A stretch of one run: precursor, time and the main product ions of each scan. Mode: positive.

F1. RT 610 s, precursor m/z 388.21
    371.078[10]
    370.080[65]
    360.203[18]
    346.286[11]
    344.199[100]
    342.249[12]
    271.113[56]
    258.151[44]
    207.085[10]
    197.028[8]
    190.004[25]
    181.073[10]
    159.059[13]
    142.991[9]

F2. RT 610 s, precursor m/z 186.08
    167.985[100]
    158.116[8]
    156.002[3]
    144.026[29]
    143.152[5]
    141.979[7]
    140.091[7]
    137.976[7]
    126.961[9]
    125.961[20]
    123.915[5]
    98.058[3]
    87.956[5]
    59.933[4]

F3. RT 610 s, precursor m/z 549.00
    539.736[11]
    532.060[18]
    531.194[100]
    530.226[94]
    513.216[16]
    512.203[14]
    505.126[19]
    504.146[16]
    503.092[10]
    502.217[10]
    495.088[8]
    487.225[11]
    486.251[6]
    402.212[6]

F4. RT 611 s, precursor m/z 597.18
    588.341[12]
    587.459[8]
    580.200[27]
    579.199[100]
    578.295[57]
    566.053[5]
    561.122[21]
    554.099[5]
    553.170[23]
    552.161[13]
    551.150[11]
    549.145[6]
    535.196[8]
    534.302[5]

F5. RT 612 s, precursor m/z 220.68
    203.937[6]
    203.034[100]
    202.070[96]
    193.049[11]
    191.982[12]
    190.142[9]
    179.065[12]
    177.979[11]
    177.096[9]
    175.961[14]
    175.093[9]
    174.015[8]
    164.066[5]
    161.082[6]

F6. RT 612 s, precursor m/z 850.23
    833.298[11]
    832.459[100]
    831.895[64]
    831.226[49]
    827.721[12]
    814.015[34]
    806.408[21]
    805.894[16]
    805.284[43]
    804.084[11]
    796.900[12]
    767.562[10]
    761.000[12]
    624.263[17]

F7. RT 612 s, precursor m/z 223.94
    207.087[15]
    205.970[100]
    205.025[90]
    195.062[13]
    191.078[18]
    182.117[14]
    180.095[13]
    179.176[12]
    177.983[24]
    177.038[12]
    164.930[12]
    163.998[13]
    163.016[26]
    153.999[26]

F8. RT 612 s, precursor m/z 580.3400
    570.699[7]
    563.197[37]
    562.136[100]
    561.245[8]
    548.108[7]
    545.105[8]
    544.109[18]
    538.918[4]
    537.286[7]
    536.299[13]
    535.149[5]
    518.144[7]
    491.214[4]
    489.099[4]

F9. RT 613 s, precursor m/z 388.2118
    372.320[16]
    371.179[100]
    361.188[17]
    353.158[9]
    345.120[66]
    344.188[9]
    343.030[15]
    327.259[7]
    324.954[8]
    272.092[18]
    259.090[19]
    258.083[7]
    191.065[9]
    190.048[8]

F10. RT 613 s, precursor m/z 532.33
    532.331[31]
    522.924[11]
    515.074[52]
    514.140[100]
    505.142[6]
    504.351[6]
    497.055[15]
    496.141[9]
    489.364[13]
    488.331[38]
    486.198[5]
    472.142[7]
    371.257[8]
    370.321[13]

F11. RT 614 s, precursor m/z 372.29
    355.055[62]
    354.100[100]
    340.033[7]
    337.121[14]
    336.106[13]
    329.153[9]
    328.190[17]
    326.965[6]
    326.114[13]
    313.153[6]
    312.150[6]
    311.217[6]
    310.140[9]
    216.120[10]

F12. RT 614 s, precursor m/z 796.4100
    787.485[11]
    779.377[10]
    778.725[20]
    778.176[100]
    774.274[6]
    764.893[6]
    764.028[7]
    760.982[17]
    760.213[23]
    752.335[14]
    738.798[7]
    734.253[7]
    732.134[8]
    623.321[8]

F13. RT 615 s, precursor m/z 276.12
    259.137[9]
    258.079[100]
    257.275[12]
    248.166[7]
    244.051[8]
    241.036[6]
    234.197[5]
    233.142[5]
    232.168[9]
    230.938[5]
    230.096[15]
    216.091[7]
    214.109[8]
    175.014[5]

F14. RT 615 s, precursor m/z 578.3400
    561.084[100]
    560.204[77]
    559.211[10]
    546.131[6]
    543.029[15]
    542.071[14]
    535.136[7]
    534.236[12]
    533.219[6]
    532.080[9]
    525.037[4]
    517.271[7]
    516.245[6]
    490.059[4]

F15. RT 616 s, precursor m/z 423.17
    413.868[5]
    406.138[26]
    405.171[100]
    404.227[40]
    391.184[5]
    387.253[12]
    386.350[9]
    380.169[5]
    379.200[13]
    378.215[13]
    377.035[17]
    363.063[6]
    361.165[7]
    359.115[5]

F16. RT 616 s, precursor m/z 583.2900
    573.713[6]
    566.105[28]
    565.147[100]
    564.142[17]
    551.011[6]
    548.024[13]
    547.228[12]
    540.375[6]
    539.327[12]
    537.127[12]
    526.323[10]
    525.202[51]
    522.243[6]
    521.193[6]

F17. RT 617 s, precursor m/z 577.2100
    560.154[31]
    559.138[100]
    558.238[41]
    549.272[4]
    544.965[4]
    541.242[17]
    540.322[5]
    534.344[6]
    533.149[13]
    532.202[12]
    531.047[7]
    513.122[4]
    497.352[4]
    448.013[5]

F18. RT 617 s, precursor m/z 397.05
    387.944[8]
    380.014[21]
    379.105[100]
    378.197[70]
    369.204[8]
    361.149[12]
    360.340[10]
    353.004[8]
    352.161[10]
    351.152[10]
    337.038[8]
    333.247[7]
    323.079[7]
    224.110[10]

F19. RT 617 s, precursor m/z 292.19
    275.025[24]
    274.055[100]
    264.129[5]
    260.084[5]
    257.116[18]
    256.135[79]
    248.175[14]
    247.295[3]
    246.057[12]
    245.105[5]
    232.016[6]
    217.937[4]
    215.110[3]
    178.081[4]

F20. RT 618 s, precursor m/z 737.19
    728.349[9]
    720.186[7]
    719.136[100]
    718.327[54]
    714.966[5]
    714.236[6]
    708.813[9]
    701.173[23]
    693.389[22]
    692.267[8]
    691.202[8]
    675.288[9]
    674.231[7]
    576.941[5]

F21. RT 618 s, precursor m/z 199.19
    182.018[9]
    180.974[100]
    171.099[12]
    163.080[10]
    157.886[13]
    157.009[15]
    154.984[5]
    153.034[14]
    139.044[5]
    99.959[9]
    98.063[7]
    96.989[10]
    93.058[7]
    84.000[9]

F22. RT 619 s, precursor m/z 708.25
    699.766[5]
    691.077[20]
    690.157[100]
    689.313[23]
    672.527[5]
    671.782[11]
    664.388[19]
    663.751[4]
    657.974[5]
    646.305[11]
    628.240[6]
    618.349[5]
    480.291[4]
    465.757[4]

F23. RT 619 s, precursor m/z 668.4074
    659.145[7]
    658.619[16]
    651.164[58]
    650.120[100]
    633.028[18]
    632.104[22]
    625.243[7]
    624.237[28]
    614.929[16]
    608.165[11]
    606.303[8]
    588.701[5]
    551.213[8]
    358.391[5]

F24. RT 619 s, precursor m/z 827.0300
    817.054[7]
    809.176[100]
    808.248[97]
    799.951[7]
    792.185[7]
    791.128[23]
    790.147[7]
    788.977[8]
    783.258[14]
    781.986[11]
    773.380[7]
    765.408[8]
    755.430[10]
    753.197[6]

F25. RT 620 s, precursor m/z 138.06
    121.004[20]
    120.013[63]
    110.949[2]
    109.972[27]
    96.904[14]
    95.872[100]
    81.870[17]

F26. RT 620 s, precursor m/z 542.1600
    532.733[7]
    525.038[26]
    524.282[100]
    523.147[40]
    510.123[7]
    507.088[17]
    506.210[20]
    505.267[6]
    498.230[22]
    497.289[10]
    496.206[5]
    481.124[5]
    480.128[8]
    478.461[8]

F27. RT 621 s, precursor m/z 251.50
    234.057[56]
    233.011[100]
    223.019[7]
    210.204[8]
    208.941[12]
    207.124[10]
    206.123[13]
    205.159[12]
    192.099[9]
    191.018[11]
    178.921[7]
    178.026[8]
    175.052[19]
    116.966[16]

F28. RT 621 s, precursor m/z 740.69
    723.124[65]
    722.124[100]
    712.826[7]
    705.055[10]
    704.089[21]
    697.298[15]
    696.636[5]
    696.100[22]
    686.209[9]
    680.512[5]
    679.883[6]
    678.268[12]
    653.254[6]
    625.023[4]

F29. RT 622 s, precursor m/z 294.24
    294.244[100]
    277.026[11]
    276.147[63]
    266.173[5]
    259.111[4]
    258.202[5]
    252.034[3]
    251.046[3]
    250.102[5]
    249.027[3]
    248.103[9]
    234.059[4]
    210.250[4]
    155.971[5]

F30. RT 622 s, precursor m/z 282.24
    273.248[4]
    265.006[14]
    264.106[100]
    254.054[4]
    247.204[3]
    246.148[4]
    240.036[5]
    238.283[6]
    236.131[15]
    222.140[3]
    220.069[3]
    152.094[15]
    122.962[4]
    98.110[4]

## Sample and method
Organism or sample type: Ircinia campana
MS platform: 7T LTQ FT Ultra, Thermo Fisher Scientific
Treatment: inhalant reef water
Material: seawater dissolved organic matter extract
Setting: near-shore hard bottom reef
Method: reverse phase LC, positive ESI, FT-ICR
Study: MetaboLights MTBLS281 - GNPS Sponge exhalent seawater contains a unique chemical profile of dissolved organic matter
